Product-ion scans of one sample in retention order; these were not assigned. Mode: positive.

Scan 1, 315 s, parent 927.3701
95.0498 7 / 117.0740 7 / 143.0858 10 / 146.0989 7 / 168.0890 9 / 171.1262 7 / 208.1301 7 / 219.1200 16 / 221.1281 10 / 229.9156 10 / 247.1481 13 / 263.1902 8 / 282.0629 8 / 305.1852 8 / 320.9388 10 / 341.9364 10 / 365.2070 11 / 387.1836 7 / 402.0529 7 / 417.1839 7 / 434.9549 9 / 437.1968 11 / 447.2166 10 / 451.9517 7 / 486.2536 8 / 507.2335 10 / 525.2440 10 / 567.2520 16 / 627.2721 8 / 789.9844 10 / 923.0079 59 / 924.0145 57 / 924.5714 8 / 925.0274 13 / 925.4482 9 / 927.3804 100

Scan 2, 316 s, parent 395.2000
101.0582 8 / 105.0321 40 / 111.0380 8 / 123.0426 16 / 127.9917 8 / 146.0629 6 / 149.1304 7 / 155.9961 7 / 177.0883 100 / 178.0915 34 / 201.1106 22 / 202.1080 7 / 203.0361 7 / 211.1586 7 / 231.1765 6 / 237.1180 9 / 254.0967 7 / 271.1516 7 / 273.1722 13 / 275.1802 7 / 286.1513 8 / 313.1790 6 / 319.1472 8 / 325.2200 6 / 335.1399 7 / 352.1778 6 / 357.2303 7 / 358.2519 6 / 359.2272 6 / 359.2799 7 / 361.2363 9 / 377.3106 11 / 378.1998 9 / 379.2363 6 / 387.2111 8 / 393.2231 17

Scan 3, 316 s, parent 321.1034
107.0109 96 / 121.1008 88 / 146.9581 79 / 147.1172 79 / 151.0962 83 / 155.0960 83 / 156.0930 83 / 163.9646 96 / 167.0698 100 / 169.0984 96 / 191.0166 92 / 213.0842 88 / 231.2085 92 / 245.1385 92 / 261.1522 83 / 264.0260 96 / 269.1811 92 / 271.0207 79 / 285.2138 88 / 295.0751 88 / 303.0551 96 / 305.0616 75 / 310.0379 79 / 319.1802 75

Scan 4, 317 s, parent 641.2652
91.0550 7 / 105.0354 6 / 105.0681 12 / 115.0564 12 / 119.0850 6 / 121.0986 6 / 129.0687 14 / 130.0704 7 / 131.0918 6 / 133.1019 11 / 135.1149 7 / 158.1065 9 / 170.1056 6 / 179.1454 7 / 198.1479 6 / 199.1302 7 / 219.1282 6 / 235.1261 6 / 260.1740 13 / 263.0803 7 / 295.2220 8 / 305.1423 6 / 329.1708 9 / 330.2591 10 / 335.2170 15 / 355.2252 7 / 401.2322 6 / 414.1703 6 / 435.9590 6 / 438.2160 7 / 445.1983 6 / 506.3079 6 / 637.5192 6 / 638.3362 17 / 639.3207 9 / 641.2743 100

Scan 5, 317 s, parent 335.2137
99.0807 4 / 99.1164 3 / 105.0323 3 / 107.9673 4 / 109.0671 3 / 133.1026 3 / 149.0576 11 / 150.0607 7 / 157.0957 4 / 197.0886 4 / 216.1161 4 / 218.0494 3 / 227.1376 3 / 244.2086 3 / 257.1930 3 / 258.2047 4 / 265.1385 3 / 265.2616 3 / 277.2090 3 / 279.2452 3 / 300.1651 3 / 301.1960 5 / 317.2048 3 / 318.2412 3 / 319.1179 4 / 319.2194 3 / 320.2305 4 / 332.0536 3 / 333.1620 2 / 333.2003 23 / 333.2767 5 / 335.2174 100

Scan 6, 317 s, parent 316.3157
105.0328 2 / 105.0700 1 / 105.9625 1 / 106.0833 2 / 111.0799 1 / 127.0196 1 / 148.9864 1 / 149.0584 24 / 150.0619 1 / 156.1030 1 / 163.0720 1 / 178.0905 1 / 216.0986 1 / 225.1166 1 / 233.2246 1 / 234.2215 1 / 242.1902 1 / 255.2343 1 / 263.2448 1 / 274.1456 1 / 278.2162 1 / 279.1156 1 / 280.2295 1 / 296.2296 2 / 314.3024 1 / 316.3192 100

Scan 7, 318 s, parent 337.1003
107.0829 3 / 123.0779 4 / 129.0691 3 / 149.1328 3 / 171.1366 3 / 173.0928 3 / 213.0813 3 / 223.1313 3 / 227.1016 3 / 237.1547 3 / 243.1038 3 / 274.8439 3 / 291.1189 3 / 320.2234 4 / 335.1823 3 / 335.2176 30 / 337.1034 100

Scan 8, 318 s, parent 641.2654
91.0555 46 / 105.0670 48 / 111.0778 36 / 115.0500 36 / 117.0697 43 / 125.0955 37 / 129.0702 100 / 130.0717 41 / 142.0824 45 / 147.1172 50 / 197.1249 37 / 225.1255 46 / 227.1316 36 / 229.0654 36 / 235.1566 41 / 243.1751 37 / 260.1668 46 / 263.1416 37 / 290.1540 39 / 293.1691 36 / 313.2071 41 / 323.0867 39 / 337.1109 54 / 341.3122 37 / 349.9539 39 / 401.2401 36 / 406.3178 36 / 424.2246 39 / 435.2536 37 / 444.3052 45 / 448.7838 36 / 499.2552 37 / 581.2582 45 / 604.3974 39 / 621.4028 41 / 637.8254 37

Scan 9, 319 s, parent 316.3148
88.8921 2 / 105.0328 8 / 105.0660 2 / 106.0364 2 / 106.0856 4 / 147.1148 2 / 149.0586 48 / 150.0609 7 / 155.1061 2 / 165.0203 2 / 171.1083 2 / 177.0881 2 / 178.0925 2 / 196.1408 2 / 209.1238 2 / 209.1986 2 / 223.1105 2 / 224.1124 2 / 233.0910 2 / 235.0773 2 / 245.0701 2 / 261.2133 2 / 263.1739 2 / 263.2223 2 / 279.2354 2 / 280.2331 2 / 281.2162 2 / 283.1258 3 / 283.1934 2 / 296.2273 2 / 297.3301 2 / 298.3074 2 / 299.0674 2 / 309.6740 2 / 314.2425 2 / 316.3193 100

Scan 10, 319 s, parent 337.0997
105.0293 3 / 105.0672 4 / 106.0341 3 / 121.0964 3 / 123.0448 3 / 149.0600 3 / 151.1133 2 / 152.8929 3 / 171.1236 3 / 178.9964 2 / 183.1404 3 / 185.1152 3 / 196.0545 2 / 201.1115 2 / 205.1010 3 / 205.1949 2 / 209.1526 3 / 219.1371 2 / 236.0141 3 / 239.2314 2 / 253.1184 2 / 277.1859 2 / 293.2202 2 / 293.9322 3 / 303.2975 3 / 304.2019 3 / 311.0610 2 / 313.1966 2 / 319.2742 3 / 320.2355 3 / 323.1781 3 / 331.2057 2 / 335.2185 23 / 337.1034 100

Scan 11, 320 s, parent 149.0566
105.0326 35 / 106.0364 4 / 107.0376 2 / 109.0629 2 / 123.0426 2 / 132.0016 2 / 149.0586 100

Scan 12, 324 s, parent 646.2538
105.0323 9 / 149.0586 61 / 150.0622 6 / 315.1215 24 / 316.1244 6 / 332.1480 8 / 333.1492 3 / 337.1038 100

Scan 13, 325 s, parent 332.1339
105.0327 29 / 106.0354 5 / 149.0588 100 / 150.0613 13

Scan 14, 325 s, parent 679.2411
103.0520 4 / 107.0835 4 / 125.0932 4 / 163.0758 5 / 180.8230 5 / 181.0851 4 / 195.0091 4 / 205.1550 4 / 215.0155 4 / 225.1135 5 / 233.1486 4 / 235.1321 4 / 266.1819 4 / 305.1006 6 / 317.1107 4 / 337.1013 42 / 338.1039 10 / 363.2043 4 / 365.0919 5 / 365.1339 100 / 366.1388 29 / 367.1394 6 / 367.2049 6 / 368.6598 4 / 399.0804 4 / 408.0629 4 / 436.2495 4 / 455.2849 4 / 457.3319 4 / 486.0651 4 / 531.2850 4 / 563.3098 4 / 566.4285 4 / 640.3565 4 / 641.4608 4 / 677.3297 7

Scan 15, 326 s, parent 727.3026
96.0565 47 / 105.0720 34 / 117.0692 97 / 129.0714 38 / 130.0671 41 / 137.0984 34 / 143.0877 44 / 153.0945 44 / 155.0564 34 / 187.1252 34 / 225.1631 100 / 252.1167 41 / 281.0988 34 / 285.1809 39 / 337.1023 84 / 343.1806 34 / 343.9471 34 / 346.1926 36 / 374.1582 41 / 381.1413 38 / 391.2040 36 / 391.2708 34 / 407.2361 36 / 411.2359 55 / 412.2358 61 / 427.2060 41 / 453.3483 36 / 469.9650 36 / 537.2592 34 / 646.3135 55 / 667.2703 53 / 678.2698 41 / 693.4415 44 / 723.3675 39 / 725.3375 39 / 725.4016 36

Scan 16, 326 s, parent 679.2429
106.0771 4 / 107.0829 4 / 157.0981 4 / 157.1156 4 / 161.0954 4 / 163.0773 3 / 189.1375 4 / 199.1398 3 / 211.1441 4 / 215.0214 6 / 243.1255 4 / 261.1201 8 / 287.1578 5 / 309.1213 4 / 335.9924 4 / 337.1031 46 / 338.1042 15 / 339.1124 6 / 339.2550 4 / 353.2046 5 / 361.2324 7 / 365.1340 100 / 365.2188 4 / 366.1381 27 / 366.2360 5 / 367.1365 4 / 404.1406 4 / 433.3145 5 / 482.7134 4 / 489.3190 4 / 520.2756 4 / 528.6304 4 / 641.3824 4 / 643.4053 4 / 646.3870 4 / 677.3509 4

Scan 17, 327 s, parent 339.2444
105.0323 2 / 155.1045 3 / 337.1032 100 / 337.2314 3 / 339.2484 40

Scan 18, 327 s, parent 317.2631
97.1098 4 / 105.0330 39 / 105.0598 3 / 106.0372 4 / 111.1147 7 / 121.1007 3 / 125.1265 6 / 133.0974 7 / 137.0934 3 / 139.1472 4 / 147.1196 3 / 149.0587 100 / 150.0626 19 / 151.0634 3 / 151.1114 4 / 152.1218 4 / 155.1418 6 / 165.1260 5 / 171.1001 3 / 175.1421 5 / 177.0862 3 / 181.1145 3 / 187.1413 4 / 193.1595 6 / 211.9827 4 / 226.1228 4 / 235.2327 4 / 245.2271 8 / 246.2236 5 / 253.2494 8 / 263.2388 5 / 264.2392 8 / 274.1027 4 / 281.2446 6 / 299.2515 10 / 301.2082 4

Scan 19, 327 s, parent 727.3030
93.0695 7 / 96.0857 6 / 106.0730 5 / 107.0849 14 / 128.0614 10 / 129.0667 12 / 137.0957 6 / 157.1004 10 / 167.1006 7 / 168.0967 6 / 169.0991 11 / 197.1326 8 / 225.1613 15 / 226.1639 9 / 282.1730 6 / 285.1821 9 / 337.0985 14 / 338.0976 6 / 346.2073 9 / 373.2395 6 / 375.1817 7 / 394.2850 6 / 411.2380 12 / 413.2925 6 / 415.2390 7 / 416.0537 6 / 427.2068 12 / 435.0875 6 / 476.1008 6 / 481.2815 6 / 503.3504 6 / 646.2571 6 / 658.2770 8 / 725.4271 7 / 725.4809 7 / 727.3104 100

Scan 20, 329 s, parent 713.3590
96.0857 52 / 111.0443 57 / 125.0576 57 / 125.0970 57 / 129.0714 48 / 135.1195 52 / 144.0849 48 / 149.0964 43 / 163.0824 43 / 173.0955 45 / 188.1190 50 / 201.0889 45 / 209.1180 48 / 227.0537 45 / 229.1436 45 / 235.1444 55 / 247.0879 43 / 251.0728 50 / 273.1675 77 / 285.1500 55 / 327.2016 55 / 335.2567 50 / 354.2104 50 / 369.2327 48 / 384.9375 48 / 408.0670 48 / 421.2242 55 / 441.2108 100 / 461.1154 45 / 496.2655 55 / 501.2919 55 / 515.9854 50 / 523.8371 59 / 599.3344 50 / 676.4162 45 / 711.3410 52

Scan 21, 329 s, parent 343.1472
105.0331 41 / 106.0362 6 / 112.0375 6 / 159.9946 6 / 163.0734 100 / 163.1129 6 / 164.0760 17 / 165.1250 6 / 168.9769 6 / 179.0974 6 / 199.0557 6 / 203.1325 6 / 207.1331 5 / 208.0585 6 / 209.1583 7 / 212.0783 7 / 225.2120 6 / 235.0986 6 / 239.0599 6 / 242.0974 6 / 263.1351 7 / 271.2269 7 / 279.1920 6 / 285.1836 8 / 289.1828 6 / 307.1913 6 / 313.1227 8 / 326.0237 7 / 327.2562 7 / 340.2222 7 / 341.1506 6 / 341.2808 5

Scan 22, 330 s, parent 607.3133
91.0494 7 / 97.0998 6 / 105.0680 7 / 125.1023 7 / 160.9869 7 / 165.1582 8 / 167.0827 7 / 209.0778 7 / 209.1180 7 / 223.1194 6 / 224.1064 6 / 246.1793 6 / 247.1316 7 / 261.1394 6 / 292.1963 10 / 295.1900 11 / 312.1876 8 / 331.1883 8 / 335.2203 9 / 337.1034 100 / 337.2655 6 / 338.1095 26 / 340.2258 6 / 365.1378 6 / 383.1277 6 / 389.2168 11 / 399.2356 11 / 400.2968 6 / 405.3125 7 / 407.3203 7 / 445.3577 8 / 466.2828 6 / 479.7389 10 / 516.2971 6 / 569.3092 6 / 591.3448 14

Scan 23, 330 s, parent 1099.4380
93.0714 9 / 133.0659 8 / 164.1174 9 / 194.1051 12 / 199.1470 8 / 209.1295 10 / 253.1184 8 / 261.1265 9 / 264.1475 9 / 266.1203 8 / 266.9447 9 / 291.1810 8 / 338.1058 9 / 357.2206 10 / 417.2420 13 / 477.2696 10 / 492.1947 8 / 537.2730 9 / 581.3024 8 / 619.2843 9 / 680.3167 14 / 682.3112 11 / 739.3198 20 / 740.3093 9 / 800.3846 11 / 859.3730 12 / 860.3612 10 / 919.4048 16 / 919.4702 9 / 979.3969 9 / 1039.4386 10 / 1040.4474 9 / 1095.5035 10 / 1096.5054 11 / 1097.4979 10 / 1099.4509 100

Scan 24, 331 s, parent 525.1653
106.0359 53 / 121.0963 47 / 127.0599 43 / 133.1003 47 / 178.1143 39 / 222.1196 45 / 235.0863 41 / 240.1646 43 / 241.0806 61 / 247.0847 41 / 251.0728 43 / 255.1499 39 / 267.1429 39 / 269.1973 39 / 270.1898 59 / 297.9851 39 / 311.1871 41 / 315.2758 41 / 337.1047 100 / 337.2544 39 / 338.1130 45 / 351.1151 41 / 353.2153 41 / 357.2319 41 / 367.2106 41 / 373.2702 41 / 390.2567 43 / 442.9859 47 / 468.1650 41 / 489.3273 41 / 490.3658 49 / 491.1365 47 / 494.8137 41 / 498.2028 43 / 498.4868 43 / 523.2981 47

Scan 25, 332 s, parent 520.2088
99.0420 12 / 105.0333 34 / 105.0700 7 / 149.0591 100 / 150.0612 11 / 151.0619 7 / 152.0630 6 / 161.1307 7 / 163.0742 18 / 165.0432 7 / 177.1021 7 / 184.0744 12 / 193.0871 23 / 211.9855 7 / 223.1223 7 / 259.1447 7 / 261.1104 7 / 265.1060 7 / 293.1000 29 / 294.0993 7 / 303.1519 7 / 309.0688 7 / 311.1205 7 / 319.2314 6 / 321.1846 6 / 337.1229 18 / 338.1289 6 / 351.2530 7 / 360.2662 10 / 365.1957 7 / 427.2725 6 / 474.7842 6 / 480.4706 7 / 507.4915 15 / 507.9866 6 / 517.3059 9

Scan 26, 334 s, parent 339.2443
95.0886 2 / 105.0324 2 / 133.0155 2 / 139.0019 2 / 189.1622 3 / 205.1294 2 / 259.0681 2 / 263.0739 2 / 279.1912 2 / 280.2062 2 / 317.1800 4 / 321.2133 2 / 331.1817 2 / 336.3097 2 / 337.1037 100 / 337.2327 15 / 339.2490 79

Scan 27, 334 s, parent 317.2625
95.0850 18 / 97.1030 15 / 105.0329 27 / 111.1153 14 / 119.0811 12 / 123.1136 18 / 125.1275 14 / 133.0990 10 / 135.1162 11 / 137.1308 26 / 139.1137 12 / 141.1253 13 / 147.1148 11 / 149.0592 100 / 149.1336 13 / 150.0612 19 / 151.1117 17 / 155.1060 18 / 155.1405 14 / 156.1441 11 / 161.1257 12 / 167.1418 10 / 175.1488 9 / 179.1473 11 / 183.1391 15 / 190.1671 11 / 194.1605 14 / 245.2249 45 / 253.2526 34 / 254.2585 10 / 263.2342 22 / 264.2356 15 / 279.2315 17 / 281.2448 21 / 282.2499 16 / 299.2574 32

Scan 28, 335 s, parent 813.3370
112.0837 6 / 117.0697 8 / 121.1029 5 / 123.1131 6 / 145.0960 10 / 147.1147 8 / 148.1196 5 / 160.1228 5 / 185.1286 7 / 197.0076 5 / 211.1382 6 / 227.1285 8 / 233.1333 5 / 251.1725 11 / 266.2078 5 / 288.0579 5 / 307.1877 7 / 349.2139 6 / 393.1870 5 / 397.2554 5 / 411.3547 5 / 416.1469 5 / 422.1548 5 / 431.2433 7 / 435.2450 5 / 453.2177 8 / 484.2826 5 / 499.2017 5 / 507.2698 6 / 513.2423 6 / 527.6707 6 / 531.2620 6 / 688.3259 5 / 693.3128 7 / 732.3454 10 / 813.3473 100

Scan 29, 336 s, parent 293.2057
95.0453 3 / 107.0869 4 / 121.0989 3 / 122.0675 4 / 132.0906 4 / 135.1172 4 / 139.0768 3 / 150.0982 3 / 151.1113 29 / 152.1153 9 / 161.0885 4 / 161.1323 4 / 163.1098 4 / 164.9410 4 / 167.1057 3 / 177.1252 12 / 177.1576 7 / 178.1328 3 / 183.1402 3 / 189.1073 4 / 197.1332 4 / 201.1092 9 / 202.1678 3 / 203.1805 3 / 205.1577 3 / 209.1249 4 / 219.1339 4 / 223.1310 6 / 248.2187 3 / 257.1841 9 / 258.1885 4 / 259.2119 3 / 275.1984 13 / 276.2036 6 / 277.2106 6 / 293.2093 100

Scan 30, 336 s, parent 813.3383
99.0431 54 / 103.0378 56 / 107.0519 54 / 132.0906 59 / 133.0998 63 / 145.1022 59 / 146.0988 59 / 159.0653 56 / 167.0843 78 / 169.1023 85 / 181.1023 56 / 189.1374 59 / 195.1190 73 / 196.1268 63 / 209.1334 71 / 224.1450 54 / 236.1605 56 / 246.1386 61 / 251.1783 95 / 252.1576 59 / 252.1815 98 / 268.1706 59 / 311.1414 76 / 330.1396 54 / 331.1822 56 / 349.2102 56 / 423.1767 68 / 453.2321 78 / 576.2893 61 / 580.7462 56 / 607.3822 56 / 633.2715 56 / 651.3578 54 / 733.3469 100 / 761.3348 56 / 811.3939 71

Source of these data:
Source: Homo sapiens
MS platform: maXis
Preparation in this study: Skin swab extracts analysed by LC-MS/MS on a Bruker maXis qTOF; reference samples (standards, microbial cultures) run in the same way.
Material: skin swab
Title: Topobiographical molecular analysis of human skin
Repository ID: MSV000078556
